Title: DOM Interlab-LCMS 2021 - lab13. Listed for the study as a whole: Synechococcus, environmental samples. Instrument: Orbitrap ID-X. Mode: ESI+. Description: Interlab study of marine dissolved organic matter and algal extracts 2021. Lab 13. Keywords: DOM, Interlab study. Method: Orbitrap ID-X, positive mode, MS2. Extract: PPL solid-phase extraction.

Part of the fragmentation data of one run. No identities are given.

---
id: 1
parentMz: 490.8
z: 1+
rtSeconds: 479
mz: [110.2, 173.5, 416.7, 423.5, 441.6, 455.6, 472.8, 473.8, 490.7, 490.8]
i: [0.463, 0.042, 0.073, 0.039, 0.037, 0.038, 0.264, 0.097, 0.031, 1.000]

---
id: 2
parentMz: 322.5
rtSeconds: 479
mz: [113.2, 141.2, 173.3, 231.3, 245.4, 304.5, 305.4, 322.5, 322.5, 322.6]
i: [0.614, 0.329, 1.000, 0.277, 0.307, 0.300, 0.310, 0.342, 0.517, 0.909]

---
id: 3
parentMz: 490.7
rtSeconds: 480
mz: [110.2, 173.5, 416.7, 423.6, 437.6, 441.6, 472.8, 473.8, 490.8, 490.8]
i: [0.368, 0.043, 0.074, 0.041, 0.030, 0.032, 0.262, 0.061, 0.040, 1.000]

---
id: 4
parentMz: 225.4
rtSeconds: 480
mz: [81.2, 93.2, 95.1, 119.2, 121.2, 137.2, 165.3, 193.3, 207.3, 225.4]
i: [0.259, 0.256, 0.273, 0.273, 1.000, 0.277, 0.403, 0.267, 0.443, 0.308]

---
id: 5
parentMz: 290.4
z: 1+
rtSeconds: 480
mz: [107.2, 109.2, 125.2, 138.3, 153.2, 155.2, 163.2, 213.3, 273.4, 290.5]
i: [0.174, 0.217, 0.452, 0.298, 0.108, 1.000, 0.119, 0.691, 0.192, 0.429]

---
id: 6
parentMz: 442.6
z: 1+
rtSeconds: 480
mz: [317.4, 335.4, 349.5, 367.5, 377.5, 377.5, 395.5, 409.6, 409.6, 427.6]
i: [0.464, 0.459, 0.656, 0.477, 0.682, 0.575, 1.000, 0.853, 0.649, 0.555]

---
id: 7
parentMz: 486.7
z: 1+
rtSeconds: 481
mz: [361.5, 375.5, 379.5, 393.5, 403.5, 407.5, 421.6, 421.6, 439.6, 453.6]
i: [0.508, 0.499, 0.611, 0.667, 0.401, 0.596, 1.000, 0.417, 0.792, 0.876]

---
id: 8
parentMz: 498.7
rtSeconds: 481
mz: [403.6, 431.6, 431.6, 445.6, 449.6, 449.6, 463.6, 463.7, 481.6, 481.7]
i: [0.521, 0.417, 0.737, 0.424, 0.708, 0.646, 0.598, 1.000, 0.433, 0.553]

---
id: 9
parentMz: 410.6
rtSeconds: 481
mz: [273.4, 287.4, 315.4, 333.5, 361.5, 375.5, 375.6, 393.5, 393.6, 410.6]
i: [0.473, 0.482, 0.634, 0.617, 0.749, 0.700, 0.519, 1.000, 0.593, 0.761]

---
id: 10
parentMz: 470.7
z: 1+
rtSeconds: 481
mz: [375.5, 393.5, 403.5, 403.6, 421.6, 421.6, 435.6, 435.6, 453.6, 453.7]
i: [0.708, 0.460, 0.643, 0.477, 1.000, 0.485, 0.880, 0.711, 0.747, 0.458]

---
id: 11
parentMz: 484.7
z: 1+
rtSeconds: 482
mz: [359.5, 391.5, 409.6, 419.5, 419.6, 437.6, 437.6, 451.6, 451.6, 469.6]
i: [0.547, 0.677, 0.573, 0.703, 0.830, 1.000, 0.718, 0.863, 0.973, 0.544]

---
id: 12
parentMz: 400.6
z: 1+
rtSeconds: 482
mz: [247.3, 275.4, 293.4, 307.4, 325.5, 335.4, 335.5, 353.5, 367.5, 385.5]
i: [0.602, 0.564, 0.662, 0.931, 1.000, 0.683, 0.564, 0.972, 0.688, 0.721]
